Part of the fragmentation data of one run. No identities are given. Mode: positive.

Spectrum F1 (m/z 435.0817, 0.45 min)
High, >30%: 189.007 170.997 207.018 303.039
Mid, 5-30%: 321.049 152.986 190.011 285.026
Low, <5%: 225.029 208.020 172.001 159.029 137.047 304.041

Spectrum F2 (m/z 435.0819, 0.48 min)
High, >30%: 189.008 170.997 207.018 303.039
Mid, 5-30%: 321.049 152.986 225.028 285.028 190.010
Low, <5%: 304.042 172.001 169.099 208.021 209.021 191.012 136.062

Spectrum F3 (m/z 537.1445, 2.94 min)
High, >30%: 241.039 223.029 205.018 371.080
Mid, 5-30%: 389.091 259.049 187.008 224.032 372.086 242.042 206.020 390.094
Low, <5%: 353.068 373.087

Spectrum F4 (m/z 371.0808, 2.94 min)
High, >30%: 223.029 205.018 241.039 187.008
Mid, 5-30%: 259.051 224.033 242.042 206.023
Low, <5%: 321.068 188.015 197.130 369.190 188.073 225.029 163.076 266.084 209.009 215.056 207.024

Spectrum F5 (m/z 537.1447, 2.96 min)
High, >30%: 241.039 223.028 205.018
Mid, 5-30%: 371.082 389.092 259.049 224.033 242.043 372.084 187.006
Low, <5%: 206.020 390.094 120.080

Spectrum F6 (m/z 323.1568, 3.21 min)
High, >30%: 164.071 136.076
Mid, 5-30%: 165.076 124.076 182.082
Low, <5%: 96.082 126.094 147.117 137.079 83.088 204.138 122.061

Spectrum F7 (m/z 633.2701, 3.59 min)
High, >30%: 281.118
Mid, 5-30%: 133.065 282.121 187.077 263.108 205.087 107.049 239.107
Low, <5%: 161.061 299.127 283.122 134.069

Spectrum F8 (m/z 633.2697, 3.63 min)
High, >30%: 281.118
Mid, 5-30%: 133.067 263.109 305.155 287.141 321.145 187.074 282.117 205.087 355.088 339.120 228.133 283.120 299.091 285.132 188.085 447.164 182.083 249.131 315.122 363.170 373.104 120.080 164.070 210.088 225.119 323.147 335.107

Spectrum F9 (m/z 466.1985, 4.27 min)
High, >30%: 464.300
Mid, 5-30%: 157.060 244.121 111.055 287.137 286.130 303.132 245.129 258.135 257.127 305.147 137.048 97.104 339.150 109.106 463.222 251.116 220.128 243.113 273.039
Low, <5%: 150.092 304.136 229.095

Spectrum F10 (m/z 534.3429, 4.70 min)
High, >30%: 534.343
Mid, 5-30%: 488.338
Low, <5%: 489.340 386.269 404.292 516.324 532.331 490.345 195.106 197.076 387.271 323.153 235.105 139.079 489.283 123.047

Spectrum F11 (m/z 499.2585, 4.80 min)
High, >30%: 305.127 287.118 269.107
Mid, 5-30%: 306.131 499.259 323.141 288.119 267.122 251.097
Low, <5%: 270.113 497.274 231.090 239.093 295.147 331.084 257.106 324.144 123.080 307.134

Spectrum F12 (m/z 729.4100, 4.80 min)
High, >30%: 499.260 305.128 500.258
Mid, 5-30%: 287.119 306.129 269.100 518.272 323.138
Low, <5%: 501.267 385.180 137.064 297.128 351.222 481.245 267.108 354.092 288.126 153.090 502.154

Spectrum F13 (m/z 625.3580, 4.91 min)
High, >30%: 622.029
Mid, 5-30%: 623.033 540.008 477.992
Low, <5%: 558.015 475.996 393.971 455.989 541.011

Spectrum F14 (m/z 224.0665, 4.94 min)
High, >30%: 209.013 207.033 191.001
Mid, 5-30%: 210.015 208.034 193.000 166.986 196.975 95.089 148.021

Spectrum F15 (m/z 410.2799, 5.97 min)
High, >30%: 238.254 256.264
Mid, 5-30%: 239.258 336.230 257.268 155.012
Low, <5%: 392.253 148.061 98.983 84.045 130.050 121.061

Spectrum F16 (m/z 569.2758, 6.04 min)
High, >30%: 569.275
Mid, 5-30%: 509.257 123.042 237.114 567.377 481.227 538.255 179.068
Low, <5%: 541.282 567.255 151.079 454.228 383.191 540.265 482.229 277.137 233.128 267.120 137.057 567.307

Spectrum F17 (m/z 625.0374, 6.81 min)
High, >30%: 622.030
Mid, 5-30%: 623.033 540.007
Low, <5%: 558.017 477.990 475.995 393.971 455.988 415.972

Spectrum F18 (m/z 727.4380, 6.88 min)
High, >30%: 727.437
Mid, 5-30%: 89.060
Low, <5%: 133.087 247.210 684.400 724.468 369.186 683.915 137.058 166.092 124.076 237.113 209.079 99.082 210.117 683.388 179.102 149.097 371.166 685.383 123.043 327.151 332.881 188.099

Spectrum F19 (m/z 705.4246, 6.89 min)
High, >30%: 705.423
Low, <5%: 89.060 133.089 703.402 188.102 177.115 121.064 661.908 247.207 668.821 291.234 661.394 193.077 124.081 181.087 332.204 317.231

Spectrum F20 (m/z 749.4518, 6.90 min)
High, >30%: 749.449
Mid, 5-30%: 89.060
Low, <5%: 705.425 102.068 133.088 247.206 188.103 331.174 155.100 683.917 705.925

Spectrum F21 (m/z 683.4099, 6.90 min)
High, >30%: 683.409
Low, <5%: 177.117 639.383 247.207 680.398 640.386 133.087 135.081 89.060 80.056 166.089 639.897 90.065 237.113 681.399 381.185 451.230 291.230 155.100

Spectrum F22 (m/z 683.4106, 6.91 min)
High, >30%: 683.407
Low, <5%: 291.232 89.058 133.086 680.393 165.090 197.079 121.066 124.081 147.082 339.138 137.057 144.076 195.099 125.059 640.857 681.431 321.239 247.193

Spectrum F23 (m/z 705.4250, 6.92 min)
High, >30%: 705.423
Mid, 5-30%: 133.087
Low, <5%: 661.396 661.886 247.211 165.091 407.207 702.410 357.161 193.086 124.081 147.084 283.119

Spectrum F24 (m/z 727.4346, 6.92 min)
High, >30%: 727.436
Mid, 5-30%: 133.085
Low, <5%: 144.076 683.913 683.403 183.063 291.234

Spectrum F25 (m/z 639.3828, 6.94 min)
High, >30%: 639.380
Low, <5%: 311.144 123.041 357.228 89.060 341.208 121.068 133.087 177.117 181.122 137.060 151.147 596.834

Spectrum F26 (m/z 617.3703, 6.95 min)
High, >30%: 617.367 540.004 477.989 558.021
Mid, 5-30%: 475.995 393.975 413.975 351.965 415.974 455.990 319.223 290.926 289.947 331.959 311.951 309.958 373.963 371.971 186.962 333.950 615.385 615.354 287.956 285.947 233.060 349.970 614.365
Low, <5%: 416.953

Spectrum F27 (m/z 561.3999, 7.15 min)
High, >30%: 561.399
Low, <5%: 197.076 109.103

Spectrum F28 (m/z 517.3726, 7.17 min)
High, >30%: 517.372
Mid, 5-30%: 164.921 123.081 343.216 237.110 197.076 123.118
Low, <5%: 311.145 344.223 151.073 373.223

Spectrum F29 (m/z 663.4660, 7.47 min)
High, >30%: 663.464
Low, <5%: 351.181 660.399

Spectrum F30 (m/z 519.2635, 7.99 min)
High, >30%: 519.262
Mid, 5-30%: 363.172 307.111
Low, <5%: 517.382 123.044 251.041 97.061 293.175 123.080 329.161 181.088

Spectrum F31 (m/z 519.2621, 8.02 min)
High, >30%: 519.261
Mid, 5-30%: 363.174 364.180 251.048 307.110
Low, <5%: 177.088 463.259 389.196 517.377

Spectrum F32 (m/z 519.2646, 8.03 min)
High, >30%: 519.261
Mid, 5-30%: 363.173 123.081
Low, <5%: 251.045 369.193 307.110 517.371 351.173 462.240 463.241 305.218 493.262

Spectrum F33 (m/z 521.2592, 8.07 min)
High, >30%: 519.260 521.255
Mid, 5-30%: 123.043 519.396 295.153 462.250 291.165 448.241

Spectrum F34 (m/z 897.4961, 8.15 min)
High, >30%: 897.498
Mid, 5-30%: 754.426
Low, <5%: 753.427 329.214 211.094 497.257

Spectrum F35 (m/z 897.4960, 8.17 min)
High, >30%: 897.499
Mid, 5-30%: 753.415
Low, <5%: 754.421 123.042 308.232 329.214 836.494 181.082

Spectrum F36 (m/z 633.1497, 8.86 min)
High, >30%: 633.153
Mid, 5-30%: 329.162 239.090 123.040
Low, <5%: 237.108 357.065 631.341 197.081 631.394 355.071 293.145 339.144 367.186 181.082 365.189 184.886 295.148 195.095 239.122 297.157

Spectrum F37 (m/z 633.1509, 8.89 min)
High, >30%: 633.151
Low, <5%: 355.069 357.059 373.100 301.052 295.147 311.147 323.144 251.117 195.098 356.070 223.065 197.077 327.142 329.158 181.084 150.046 225.067 151.147 211.095 165.087 309.164 137.057 209.082 279.126

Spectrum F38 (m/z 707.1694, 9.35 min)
High, >30%: 707.171
Mid, 5-30%: 123.043 197.082 137.058
Low, <5%: 237.107 184.890 356.063 307.155 361.025 323.144 358.065 325.160 381.187 209.113 300.059 223.094 295.152 225.060 195.107 705.498 309.165 369.188 357.070 373.100 311.150 207.099 365.194 249.109

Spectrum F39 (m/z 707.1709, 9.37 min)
High, >30%: 707.170
Mid, 5-30%: 357.070
Low, <5%: 197.080 355.068 356.071 223.068 361.032 123.043 299.059 323.152 223.096 237.100 369.187 705.379 301.063 367.179 293.139 342.772 121.064 360.031 371.093 80.948 253.102 351.186 385.178 271.113 345.150 137.055

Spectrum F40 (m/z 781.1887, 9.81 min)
High, >30%: 781.186
Mid, 5-30%: 181.084 355.072 299.063
Low, <5%: 197.079 357.067 209.080 123.044 179.066 779.487 237.108 381.189 281.051 195.100 369.183 431.086 211.093 286.006 271.113 309.137 225.046 223.064 137.058 253.102 373.102 183.066 300.055 283.051

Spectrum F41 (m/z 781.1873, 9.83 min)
High, >30%: 781.190
Mid, 5-30%: 356.071
Low, <5%: 357.066 123.041 355.076 137.060 237.109 300.066 267.120 271.115 193.082 295.154 223.060 299.062 283.113 373.107 181.081 323.147 284.817 359.029 255.116 221.118 195.093 225.110 253.145 139.075 360.027 393.192

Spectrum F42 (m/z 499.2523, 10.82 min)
High, >30%: 237.111 123.042 181.082 197.078 195.099 179.069
Mid, 5-30%: 295.150 251.127 497.272 255.120 309.168 137.057 311.146 223.094 177.089 221.114 193.082 269.136 251.088 235.130 307.156 209.080 179.105 253.107 369.190 267.118 367.176 191.066

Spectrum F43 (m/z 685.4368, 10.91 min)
High, >30%: 685.438
Low, <5%: 237.110 123.041 295.159 195.100 223.095 323.146 197.078 311.145 381.194 251.127 329.161 369.189 125.021 179.071 267.120 683.437 341.157 367.173 221.116 137.058 226.952 181.082 293.136 351.181 211.096 209.076 683.346

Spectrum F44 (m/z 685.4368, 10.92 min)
High, >30%: 685.437
Low, <5%: 123.041 237.110 137.058 323.144 181.084 193.082 255.121 367.173 295.149 226.952 385.180 311.149 339.145 195.099 381.194 329.158 197.076 223.095 325.164 253.146 369.185 399.207 239.088 216.925 683.336 309.168 253.103

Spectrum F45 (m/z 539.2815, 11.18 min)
High, >30%: 282.280
Mid, 5-30%: 299.309 283.284 237.109 295.152 123.042 281.296 181.086 195.099 179.068 539.285 193.084 235.130 537.299 209.078 537.261 251.126 197.079 277.140 351.176 223.096 211.096
Low, <5%: 409.216 253.139 307.154 349.161 179.104 311.145

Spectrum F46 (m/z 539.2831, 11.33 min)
High, >30%: 282.281
Mid, 5-30%: 281.296 283.285 299.307 237.112 123.043 195.100 295.152 181.083 179.069 300.311 539.289 251.126 537.263 197.079
Low, <5%: 223.094 209.081 193.084 267.122 221.116 253.106 235.132 293.142 179.104 351.177 293.173 279.122 353.198

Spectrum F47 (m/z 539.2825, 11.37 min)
High, >30%: 282.280
Mid, 5-30%: 283.284 299.306 281.296 237.111 235.131 181.085 193.084 537.267 123.042 179.067 223.095 295.152 137.059 539.285 351.177 251.127 277.142 293.135 311.150 177.090 197.080
Low, <5%: 279.155 309.171 309.136 300.309 195.099 353.192

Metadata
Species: Ceratotherium simum simum
MS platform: maXis
Preparation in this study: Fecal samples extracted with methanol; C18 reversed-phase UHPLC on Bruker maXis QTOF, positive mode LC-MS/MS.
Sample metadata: material: feces; extract: methanol; method: C18 UHPLC, Bruker maXis QTOF, positive mode
Study: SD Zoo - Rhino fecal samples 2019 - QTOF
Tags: rhino, transition, fecal metabolome
Accession: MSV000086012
